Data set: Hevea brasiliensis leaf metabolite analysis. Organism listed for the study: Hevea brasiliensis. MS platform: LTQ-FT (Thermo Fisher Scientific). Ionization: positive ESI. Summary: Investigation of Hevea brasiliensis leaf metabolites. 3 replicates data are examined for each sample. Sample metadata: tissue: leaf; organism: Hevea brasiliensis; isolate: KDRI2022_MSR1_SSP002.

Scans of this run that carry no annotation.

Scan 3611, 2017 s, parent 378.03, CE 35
309.95, 999

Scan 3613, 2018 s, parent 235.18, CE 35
86.10, 999

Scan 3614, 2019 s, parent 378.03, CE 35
309.96, 999

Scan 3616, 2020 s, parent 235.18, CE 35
86.18, 999

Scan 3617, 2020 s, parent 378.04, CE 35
309.96, 999

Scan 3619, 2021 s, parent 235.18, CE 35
86.12, 999

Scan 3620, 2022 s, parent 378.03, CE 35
309.95, 999

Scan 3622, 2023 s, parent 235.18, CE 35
86.09, 999

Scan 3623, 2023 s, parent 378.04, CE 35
309.96, 999

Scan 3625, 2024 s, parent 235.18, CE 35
86.11, 999

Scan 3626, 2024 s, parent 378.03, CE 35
309.98, 999

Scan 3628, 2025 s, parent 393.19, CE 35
203.12, 999 | 201.00, 468 | 369.13, 420 | 231.26, 390 | 185.13, 334 | 273.14, 316 | 333.16, 316 | 215.12, 268 | 303.23, 210 | 213.11, 133 | 375.17, 113 | 369.84, 91 | 384.24, 41 | 214.19, 31 | 255.08, 22 | 135.97, 21 | 262.10, 20 | 315.23, 19 | 349.07, 15 | 253.84, 14 | 285.24, 13 | 357.66, 12 | 204.24, 12 | 366.19, 12 | 185.98, 11 | 143.20, 10 | 230.14, 10

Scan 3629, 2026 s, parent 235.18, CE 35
86.11, 999

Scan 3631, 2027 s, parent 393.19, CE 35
203.08, 999 | 369.11, 543 | 201.03, 519 | 231.23, 461 | 185.19, 297 | 333.24, 250 | 215.18, 222 | 303.11, 214 | 273.12, 186 | 369.75, 153 | 375.19, 128 | 213.14, 127 | 363.15, 62 | 353.24, 45 | 324.99, 35 | 329.28, 29 | 347.62, 29 | 384.26, 27 | 310.32, 26 | 327.15, 26 | 334.29, 24 | 349.23, 16 | 360.45, 16 | 305.43, 16 | 263.33, 16 | 279.26, 16 | 297.74, 15 | 255.12, 15

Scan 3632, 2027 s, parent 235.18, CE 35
86.11, 999

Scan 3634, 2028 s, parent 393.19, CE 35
369.16, 999 | 203.05, 790 | 231.13, 360 | 201.03, 263 | 273.19, 244 | 333.24, 209 | 185.13, 205 | 215.11, 163 | 303.33, 158 | 375.31, 102 | 384.19, 81 | 213.20, 70 | 311.97, 64 | 369.88, 53 | 362.97, 43 | 353.34, 35 | 160.11, 20 | 302.65, 20 | 345.22, 19 | 255.17, 18 | 366.96, 18 | 374.65, 16 | 307.14, 14 | 324.92, 12 | 309.12, 12 | 315.28, 11 | 251.97, 11 | 199.06, 10

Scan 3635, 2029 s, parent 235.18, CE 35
86.10, 999

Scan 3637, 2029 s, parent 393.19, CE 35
369.20, 999 | 203.03, 391 | 201.03, 170 | 231.22, 163 | 333.12, 134 | 303.11, 114 | 185.13, 112 | 273.16, 85 | 215.22, 80 | 384.08, 67 | 375.17, 49 | 353.24, 28 | 213.28, 25 | 255.08, 22 | 214.47, 20 | 345.31, 13 | 366.89, 13 | 363.27, 12

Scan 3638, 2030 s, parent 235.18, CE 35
86.10, 999

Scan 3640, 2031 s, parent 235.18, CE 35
86.09, 999

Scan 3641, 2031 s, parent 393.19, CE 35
369.20, 999 | 202.99, 222 | 201.07, 102 | 185.12, 92 | 333.19, 83 | 231.20, 83 | 375.18, 62 | 384.08, 57 | 273.11, 44 | 303.17, 39 | 215.13, 37 | 213.21, 27 | 353.13, 27 | 384.76, 14 | 370.23, 12

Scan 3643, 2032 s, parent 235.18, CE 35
86.10, 999

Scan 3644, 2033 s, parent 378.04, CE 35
310.00, 999

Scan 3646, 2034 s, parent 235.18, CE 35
86.09, 999

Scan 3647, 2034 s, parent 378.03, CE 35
309.96, 999

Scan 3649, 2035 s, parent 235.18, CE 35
86.12, 999

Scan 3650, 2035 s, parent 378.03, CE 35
309.98, 999

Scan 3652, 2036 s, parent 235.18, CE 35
86.10, 999

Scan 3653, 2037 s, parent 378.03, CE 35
309.97, 999

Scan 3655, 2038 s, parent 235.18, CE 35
86.09, 999

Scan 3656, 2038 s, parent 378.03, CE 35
309.97, 999

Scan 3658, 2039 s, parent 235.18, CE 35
86.09, 999

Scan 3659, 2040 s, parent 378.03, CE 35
309.99, 999

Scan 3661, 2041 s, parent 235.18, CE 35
86.10, 999

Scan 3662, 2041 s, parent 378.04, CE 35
309.98, 999

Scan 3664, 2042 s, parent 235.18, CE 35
86.09, 999

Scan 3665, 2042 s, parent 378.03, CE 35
309.99, 999

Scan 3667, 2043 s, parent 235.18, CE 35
86.10, 999

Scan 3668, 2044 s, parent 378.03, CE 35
309.96, 999

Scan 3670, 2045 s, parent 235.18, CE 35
86.08, 999

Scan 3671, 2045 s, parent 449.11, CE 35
287.05, 999

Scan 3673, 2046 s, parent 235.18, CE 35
86.11, 999

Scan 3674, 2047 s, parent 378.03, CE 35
309.98, 999

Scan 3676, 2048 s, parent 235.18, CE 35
86.11, 999

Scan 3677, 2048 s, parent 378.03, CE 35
309.97, 999

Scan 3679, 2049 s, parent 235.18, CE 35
86.18, 999

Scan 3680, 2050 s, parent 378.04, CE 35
309.96, 999

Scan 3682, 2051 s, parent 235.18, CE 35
86.11, 999

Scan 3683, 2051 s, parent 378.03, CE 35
309.98, 999

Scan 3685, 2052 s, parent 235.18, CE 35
86.09, 999

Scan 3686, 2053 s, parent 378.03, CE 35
309.98, 999
